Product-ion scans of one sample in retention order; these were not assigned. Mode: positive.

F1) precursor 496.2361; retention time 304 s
strong (>30%): 211.133
medium (5-30%): 196.112 197.118 210.128 212.136

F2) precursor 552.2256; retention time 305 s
strong (>30%): 195.103 196.110 277.074
medium (5-30%): 179.092 194.095 197.114 276.069 278.075 279.072
weak (<5%): 498.334

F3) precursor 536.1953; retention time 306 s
strong (>30%): 183.103 263.059
medium (5-30%): 182.096 184.105 264.062
weak (<5%): 262.050

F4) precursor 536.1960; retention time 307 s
strong (>30%): 183.102 263.058
medium (5-30%): 184.106 262.052 264.062 265.065 534.384
weak (<5%): 182.090 201.163

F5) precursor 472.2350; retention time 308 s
strong (>30%): 199.098
medium (5-30%): 146.062 164.069 183.102 198.091 200.102 274.143 275.149
weak (<5%): 195.099 197.116

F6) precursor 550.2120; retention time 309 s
strong (>30%): 195.104 196.112 277.074
medium (5-30%): 197.116 276.069 278.077
weak (<5%): 279.080

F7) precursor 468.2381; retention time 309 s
strong (>30%): 195.101
medium (5-30%): 173.132 175.146 196.111 197.115 198.094 199.097 274.141 371.253 429.260

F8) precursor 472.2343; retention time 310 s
strong (>30%): 183.101 197.117 199.098
medium (5-30%): 135.118 146.060 164.072 200.101 274.143 429.260 445.230

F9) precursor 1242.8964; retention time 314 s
strong (>30%): 355.263 373.274 426.321 817.583
medium (5-30%): 356.265 374.278 391.282 427.324 431.279 818.586

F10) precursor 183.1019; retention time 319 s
strong (>30%): 181.087 183.103
medium (5-30%): 115.053 116.060 141.069 165.068 166.084 167.075 168.077 180.081

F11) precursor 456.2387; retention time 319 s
strong (>30%): 183.102
medium (5-30%): 182.096 184.105

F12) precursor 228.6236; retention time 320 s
strong (>30%): 166.076 183.103 199.075
medium (5-30%): 147.044 165.070 167.078 168.080 181.089 182.096 184.106

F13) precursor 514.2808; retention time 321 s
strong (>30%): 213.113 227.129 514.280
medium (5-30%): 212.107 214.118 226.122 228.131 499.255 500.259

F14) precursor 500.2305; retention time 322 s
strong (>30%): 211.097
medium (5-30%): 183.104 184.088 196.113 210.089 211.133 212.103 227.122 257.137 498.237

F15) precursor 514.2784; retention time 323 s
strong (>30%): 183.102 213.113 225.113 227.129 514.279
medium (5-30%): 184.104 211.133 212.108 226.119 228.131

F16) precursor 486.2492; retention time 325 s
strong (>30%): 213.113
medium (5-30%): 146.060 198.090 212.107 214.116 274.143

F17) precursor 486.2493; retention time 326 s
strong (>30%): 213.113
medium (5-30%): 146.059 198.089 212.107 214.116 274.144

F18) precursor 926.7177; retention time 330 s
strong (>30%): 926.719
medium (5-30%): 120.082 129.099 130.069 213.090 230.152 240.135 409.163 459.337 919.227

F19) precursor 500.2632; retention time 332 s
strong (>30%): 197.118 211.134 500.265
medium (5-30%): 196.113 198.123 210.128 212.140 374.196 387.173
weak (<5%): 375.199

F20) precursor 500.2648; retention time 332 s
strong (>30%): 197.118 211.134 212.138 500.266
medium (5-30%): 196.110 198.121 210.129 374.196 387.166 402.190

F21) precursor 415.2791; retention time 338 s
strong (>30%): 413.267
medium (5-30%): 415.277

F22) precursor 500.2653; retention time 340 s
strong (>30%): 227.129
medium (5-30%): 212.105 226.122 228.131 274.144 500.263
weak (<5%): 211.100

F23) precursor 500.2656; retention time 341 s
strong (>30%): 227.128
medium (5-30%): 212.105 226.122 228.133 274.144 500.266
weak (<5%): 211.098 213.109

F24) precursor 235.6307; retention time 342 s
strong (>30%): 183.102
medium (5-30%): 163.060 181.086 182.095 184.105 196.108 197.118 198.122

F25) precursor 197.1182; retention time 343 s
strong (>30%): 155.084 181.088 182.094 197.118
medium (5-30%): 154.077 156.088 166.074 167.079 168.087 195.104

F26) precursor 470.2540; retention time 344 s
strong (>30%): 197.118
medium (5-30%): 183.102 196.112 198.121

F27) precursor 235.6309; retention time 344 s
strong (>30%): 183.102
medium (5-30%): 163.064 182.097 184.106 196.109 197.117 198.122
weak (<5%): 181.087

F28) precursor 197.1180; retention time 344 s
strong (>30%): 155.084 182.094 197.119
medium (5-30%): 154.076 156.087 166.063 167.087 180.083 181.087 195.101

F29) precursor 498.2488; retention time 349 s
strong (>30%): 183.102 225.113
medium (5-30%): 184.088 224.107 226.116

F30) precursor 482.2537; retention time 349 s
strong (>30%): 197.118 211.134 482.255
medium (5-30%): 196.111 198.120 210.128 211.098 212.138 467.235

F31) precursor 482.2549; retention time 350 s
strong (>30%): 197.118 211.134 482.255
medium (5-30%): 196.110 198.122 210.129 212.137
weak (<5%): 467.231

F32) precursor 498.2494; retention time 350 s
strong (>30%): 183.103 225.113
medium (5-30%): 184.090 184.103 224.105 226.117

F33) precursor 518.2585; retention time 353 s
strong (>30%): 197.118
medium (5-30%): 196.113 198.121 211.135 212.132
weak (<5%): 515.344

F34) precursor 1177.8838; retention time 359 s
strong (>30%): 357.278
medium (5-30%): 339.267 358.281 375.288 785.592 786.596

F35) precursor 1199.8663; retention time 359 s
strong (>30%): 415.281
medium (5-30%): 413.266 416.285 433.292 434.295 807.573 808.578

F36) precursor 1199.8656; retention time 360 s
strong (>30%): 415.281
medium (5-30%): 413.267 416.284 433.292 434.295 807.575 808.576

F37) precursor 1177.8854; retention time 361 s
strong (>30%): 357.278
medium (5-30%): 339.269 358.280 375.288 785.592 786.595

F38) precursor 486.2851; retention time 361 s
strong (>30%): 197.118 211.133 484.269
medium (5-30%): 196.112 198.121 212.137 486.281
weak (<5%): 210.128 469.245

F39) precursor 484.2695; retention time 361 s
strong (>30%): 197.118 211.133 484.269
medium (5-30%): 196.112 198.121 210.127 212.137 469.247

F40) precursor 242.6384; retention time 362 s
strong (>30%): 197.118
medium (5-30%): 196.110 198.121 211.133

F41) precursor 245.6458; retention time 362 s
strong (>30%): 197.115 198.122
medium (5-30%): 144.043 163.066 182.097 183.098 195.104 196.112 199.123 207.050

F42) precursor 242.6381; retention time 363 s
strong (>30%): 197.118
medium (5-30%): 196.112 198.121 211.133
weak (<5%): 182.094 212.138

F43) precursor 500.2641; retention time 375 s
strong (>30%): 213.113
medium (5-30%): 146.059 212.105 214.115 288.159
weak (<5%): 178.086 198.088

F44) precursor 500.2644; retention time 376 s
strong (>30%): 213.113
medium (5-30%): 146.061 198.089 212.106 214.116 288.157

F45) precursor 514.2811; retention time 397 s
strong (>30%): 227.129
medium (5-30%): 211.097 212.107 213.110 226.123 228.132 288.159 514.280

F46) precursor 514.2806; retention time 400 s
strong (>30%): 227.129
medium (5-30%): 212.104 226.121 228.131 288.160 514.283
weak (<5%): 211.100

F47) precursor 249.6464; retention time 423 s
strong (>30%): 197.118
medium (5-30%): 182.095 196.112 198.122 211.134

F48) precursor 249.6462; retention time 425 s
strong (>30%): 197.118
medium (5-30%): 146.060 196.112 198.121 211.134
weak (<5%): 182.095

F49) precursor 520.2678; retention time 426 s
strong (>30%): 211.134 520.266
medium (5-30%): 210.127 212.135
weak (<5%): 213.129

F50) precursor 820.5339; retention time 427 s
strong (>30%): 211.133 520.267 521.270
medium (5-30%): 498.284 499.293 519.260
weak (<5%): 212.137 522.272

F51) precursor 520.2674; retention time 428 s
strong (>30%): 211.134 520.271
medium (5-30%): 210.123 212.138 516.652
weak (<5%): 109.148 163.146 229.104 451.506 479.313

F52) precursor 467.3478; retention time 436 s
strong (>30%): 467.352
medium (5-30%): 119.086 121.102 133.102 136.075 145.102 175.147 191.177 288.244 294.320

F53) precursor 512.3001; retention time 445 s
strong (>30%): 197.119 211.134 512.301
medium (5-30%): 210.127 212.136
weak (<5%): 198.120 239.163

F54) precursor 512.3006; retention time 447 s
strong (>30%): 197.119 211.133
medium (5-30%): 196.110 198.123 210.129 212.139 512.300
weak (<5%): 341.301

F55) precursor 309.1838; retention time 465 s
strong (>30%): 197.118 211.134 265.134
medium (5-30%): 195.102 196.110 198.122 210.127 212.139 264.124 266.134

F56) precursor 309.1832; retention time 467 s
strong (>30%): 197.118 211.133 265.133
medium (5-30%): 196.114 198.121 210.130 212.137 250.111 264.127 266.138

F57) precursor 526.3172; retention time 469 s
strong (>30%): 211.135 526.318
medium (5-30%): 197.118 210.128 212.133 484.272
weak (<5%): 198.120 254.199 259.991 404.237

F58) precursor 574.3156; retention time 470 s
strong (>30%): 211.134
medium (5-30%): 196.113 197.120 210.126 212.136 448.219
weak (<5%): 447.201 447.236 574.317

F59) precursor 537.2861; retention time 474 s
strong (>30%): 509.288 537.284
medium (5-30%): 435.247 437.266 449.226 463.247 508.251 510.298 522.264
weak (<5%): 422.267

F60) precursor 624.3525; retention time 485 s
strong (>30%): 211.134 622.030
medium (5-30%): 477.989 540.008 558.018
weak (<5%): 212.138

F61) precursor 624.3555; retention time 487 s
strong (>30%): 622.029
medium (5-30%): 211.134 477.990 540.008 558.017
weak (<5%): 393.971

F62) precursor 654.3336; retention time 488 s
strong (>30%): 581.244 637.305
medium (5-30%): 337.023 393.086 469.119 525.180 526.179 582.248 583.253 638.307

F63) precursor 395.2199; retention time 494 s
strong (>30%): 156.979 170.995 173.010 174.992 176.984 177.004 181.053 185.010 189.004 191.001

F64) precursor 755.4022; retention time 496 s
strong (>30%): 183.114 213.125 468.249 469.253
medium (5-30%): 182.109 184.119 212.116 214.127 467.249

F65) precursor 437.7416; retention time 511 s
strong (>30%): 211.134 235.098
medium (5-30%): 210.129 212.138 234.093 236.102

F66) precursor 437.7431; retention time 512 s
strong (>30%): 211.135 235.098
medium (5-30%): 210.130 212.137 234.093 236.103
weak (<5%): 207.105 237.107 380.174

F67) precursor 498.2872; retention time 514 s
strong (>30%): 211.134
medium (5-30%): 134.096 175.143 192.099 197.117 210.126 255.046 335.210 377.717 498.287

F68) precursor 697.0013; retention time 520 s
strong (>30%): 291.216 349.184 371.250 389.253 429.271 447.284 505.332 563.377 621.414 679.468

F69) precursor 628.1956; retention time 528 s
strong (>30%): 223.066 225.044 285.010 299.062 355.073 359.025
medium (5-30%): 224.067 286.014 356.071 373.083

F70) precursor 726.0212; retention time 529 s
strong (>30%): 124.088 157.125 175.132 193.993 247.812 313.197 389.253 390.252 563.379 615.066

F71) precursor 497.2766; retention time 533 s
strong (>30%): 211.133
medium (5-30%): 140.071 197.117 210.125 212.138 272.938 390.744 413.183 444.742 495.269

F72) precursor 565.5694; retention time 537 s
strong (>30%): 282.277 310.311
medium (5-30%): 117.969 283.281 299.306 309.328 311.318 327.337 328.334 565.571

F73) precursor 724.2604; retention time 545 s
strong (>30%): 683.234 684.237 685.235
medium (5-30%): 667.204 686.237
weak (<5%): 627.169

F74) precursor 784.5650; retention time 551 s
strong (>30%): 117.091 175.133 389.255 447.295 505.338 563.383 621.417 679.464 737.515 738.510

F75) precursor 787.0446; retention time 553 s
strong (>30%): 563.380 787.043
medium (5-30%): 140.070 184.069 331.212 507.983 564.373 603.414 623.425 785.542

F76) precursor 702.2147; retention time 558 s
strong (>30%): 299.059 355.070 359.028
medium (5-30%): 223.061 225.045 285.016 356.068 357.070 360.034 371.097

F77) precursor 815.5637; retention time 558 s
strong (>30%): 175.134 815.559
medium (5-30%): 117.093 186.124 233.174 447.295 505.333 621.421 679.461 737.507

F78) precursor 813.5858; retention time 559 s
strong (>30%): 117.092 175.134 233.172 234.180 331.219 371.244 389.254 505.335 563.379 737.507

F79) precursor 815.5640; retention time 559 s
strong (>30%): 815.560
medium (5-30%): 175.134 233.176 313.196 389.251 447.289 505.338 563.382 621.416 679.458

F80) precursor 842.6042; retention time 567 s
strong (>30%): 175.132 233.177 291.214 447.299 505.330 563.374 621.421 679.459 737.499 795.554

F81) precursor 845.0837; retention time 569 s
strong (>30%): 845.082
medium (5-30%): 115.075 117.092 389.253 447.295 505.339 506.336 679.457 737.516 841.909

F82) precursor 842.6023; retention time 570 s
strong (>30%): 117.092 175.134 389.252 447.292 505.336 563.370 621.416 679.455 737.506 795.553

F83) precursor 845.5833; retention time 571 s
strong (>30%): 845.586
medium (5-30%): 175.134 389.254 447.304 505.339 563.377 564.376 621.417 679.460 737.497

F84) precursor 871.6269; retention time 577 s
strong (>30%): 115.077 117.090 175.130 233.178 447.296 505.338 563.374 621.421 679.458 737.504

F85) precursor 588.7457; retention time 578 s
strong (>30%): 157.096 158.128 233.980 239.112 447.294 448.293 467.804 506.346 563.386 564.373

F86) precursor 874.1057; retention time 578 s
strong (>30%): 874.102
medium (5-30%): 291.213 389.253 447.294 505.340 563.376 621.419 679.453 680.468 795.543

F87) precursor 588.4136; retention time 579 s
strong (>30%): 284.812 342.216 371.245 389.255 437.277 445.284 447.292 505.340 554.871 563.379

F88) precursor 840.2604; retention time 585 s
strong (>30%): 117.092 175.134 233.175 389.250 409.265 447.294 505.335 554.371 563.378 795.544

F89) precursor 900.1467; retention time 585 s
strong (>30%): 233.176 331.210 389.251 447.295 505.332 563.375 621.419 679.462 737.503 841.926

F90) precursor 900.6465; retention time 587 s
strong (>30%): 117.089 175.134 389.251 447.293 505.337 563.371 621.418 679.460 680.462 853.587

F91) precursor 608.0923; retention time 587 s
strong (>30%): 233.171 389.248 438.286 447.291 505.351 563.375
medium (5-30%): 117.092 409.267 409.771 467.304

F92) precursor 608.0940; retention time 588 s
strong (>30%): 117.092 197.110 313.195 380.238 389.256 438.788 447.295 505.338 563.375
medium (5-30%): 438.282

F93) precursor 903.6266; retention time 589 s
strong (>30%): 903.624
medium (5-30%): 117.092 175.134 233.175 389.248 447.293 505.337 563.378 621.417 737.509

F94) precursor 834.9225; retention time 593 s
strong (>30%): 117.092 175.132 233.174 389.253 447.293 505.330 563.379 621.423 679.471 795.554

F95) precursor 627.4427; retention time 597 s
strong (>30%): 389.251 438.290 447.294 467.310 505.337 563.381 621.422
medium (5-30%): 255.156 409.257 625.039

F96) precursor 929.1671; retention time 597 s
strong (>30%): 175.133 233.176 447.294 505.337 563.376 621.425 679.459 737.504 795.542 853.581

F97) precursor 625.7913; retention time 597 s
strong (>30%): 447.291 622.030 623.036 624.039
medium (5-30%): 175.132 371.241 389.254 505.340 563.375 621.424

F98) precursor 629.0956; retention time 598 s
strong (>30%): 447.292 629.097
medium (5-30%): 175.134 389.251 438.292 505.331 525.356 563.381 621.420 622.421

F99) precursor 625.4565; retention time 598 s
strong (>30%): 622.033 623.033
medium (5-30%): 175.137 389.253 447.292 477.990 505.331 540.004 541.007 621.418

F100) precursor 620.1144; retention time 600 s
strong (>30%): 477.991 540.009
medium (5-30%): 289.941 393.973 413.979 415.975 455.995 475.996 541.016 558.016

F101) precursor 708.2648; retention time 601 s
strong (>30%): 667.238 668.239 669.237
medium (5-30%): 651.204 668.734 670.225 671.218 685.253
weak (<5%): 667.731 708.270

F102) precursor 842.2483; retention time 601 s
strong (>30%): 447.293 842.248
medium (5-30%): 117.090 389.251 467.308 496.834 505.334 583.394 621.416 795.545

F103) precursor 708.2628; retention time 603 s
strong (>30%): 667.239 668.244 669.238
medium (5-30%): 117.092 284.812 335.073 344.772 415.120 651.201 670.233

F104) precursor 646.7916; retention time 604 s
strong (>30%): 157.124 233.173 389.249 438.790 447.292 496.318 505.336 506.332 563.379 621.418

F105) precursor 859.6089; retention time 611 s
strong (>30%): 115.076 175.132 233.174 389.253 505.334 525.346 554.369 563.372 737.500 853.584

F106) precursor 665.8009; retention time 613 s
strong (>30%): 117.093 175.130 233.176 389.253 409.270 447.293 563.372 564.377 583.400 621.420

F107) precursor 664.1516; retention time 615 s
strong (>30%): 136.061 331.211 380.246 389.252 438.284 447.294 505.335 563.374 621.419 662.456

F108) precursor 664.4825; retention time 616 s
strong (>30%): 136.061 233.176 380.250 389.254 409.264 409.770 447.294 505.336 563.380 621.412

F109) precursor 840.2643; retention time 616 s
strong (>30%): 233.178 389.252 438.288 447.296 496.328 525.847 621.419 679.458 738.504 795.545

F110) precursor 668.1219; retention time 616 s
strong (>30%): 389.252 621.420 668.123
medium (5-30%): 313.201 380.249 438.288 447.296 448.300 505.332 563.383

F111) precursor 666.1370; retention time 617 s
strong (>30%): 117.092 380.249 389.252 409.265 438.289 447.291 505.337 525.354 563.376 621.422

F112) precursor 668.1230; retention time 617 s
strong (>30%): 621.415 668.123
medium (5-30%): 380.246 389.251 438.283 447.294 496.331 505.339 563.378 622.419

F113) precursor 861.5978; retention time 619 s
strong (>30%): 861.596
medium (5-30%): 117.093 389.253 438.288 447.292 467.311 496.328 505.335 525.350 679.464

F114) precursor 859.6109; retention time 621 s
strong (>30%): 117.091 175.133 438.287 447.294 505.336 525.349 525.853 679.458 737.509 795.549

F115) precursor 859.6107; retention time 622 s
strong (>30%): 117.092 175.133 233.176 447.299 505.333 563.380 621.422 737.503 795.549 853.589

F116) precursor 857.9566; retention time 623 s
strong (>30%): 175.136 233.175 409.264 505.334 525.851 563.377 583.389 679.462 795.548 853.588

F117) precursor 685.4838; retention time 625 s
strong (>30%): 175.133 233.177 389.251 438.282 447.292 496.337 505.332 563.380 621.414 679.458

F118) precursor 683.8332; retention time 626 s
strong (>30%): 117.094 331.210 389.252 409.265 438.286 447.291 505.337 563.378 621.419 679.462

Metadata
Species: Mus musculus
MS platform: impact
Material: caecum tissue
Method: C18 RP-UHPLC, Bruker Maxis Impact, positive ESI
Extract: methanol-water (1:1)
Health: healthy
Project: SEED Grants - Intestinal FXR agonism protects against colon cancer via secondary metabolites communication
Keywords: SEED Grants, Mouse, GNPS, Metabolomics
